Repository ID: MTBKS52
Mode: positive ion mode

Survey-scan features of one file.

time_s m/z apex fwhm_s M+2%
231 585.783 1.4e1 5 -
231 115.962 1.1e1 8 -
231 1219.202 8.1e0 5 -
232 603.137 4.9e1 6 -
232 1741.479 2.7e1 2 -
232 339.551 1.9e1 4 -
232 309.023 8.4e0 4 -
233 1183.241 2.6e1 3 -
233 1201.177 8.1e0 3 -
234 143.965 7.1e0 4 -
234 524.161 2.1e1 3 -
234 102.092 2.0e1 7 -
235 385.123 3.1e1 3 -
235 627.155 4.9e1 3 -
235 1276.249 4.7e1 2 -
235 385.138 2.4e1 3 -
235 659.118 2.2e1 5 -
235 710.085 1.1e1 4 -
236 633.139 4.9e1 4 -
236 662.068 1.7e1 3 -
236 515.137 5.0e1 3 -
236 334.047 9.1e0 4 -
237 114.975 1.2e1 3 -
238 640.267 2.7e1 3 -
238 422.167 4.7e1 2 -
238 757.222 3.2e1 3 -
238 186.957 2.5e1 6 -
238 110.019 1.1e1 2 -
239 112.018 1.2e1 11 -
240 582.168 3.0e1 3 -
240 114.970 9.2e0 6 -
241 158.001 1.8e1 4 -
241 102.095 1.7e1 11 -
241 111.985 1.5e1 4 -
241 209.157 4.6e1 3 -
241 442.129 2.7e1 3 -
241 110.022 1.2e1 3 -
242 128.950 4.2e1 6 -
242 337.057 3.9e1 4 -
242 130.967 4.9e1 20 -
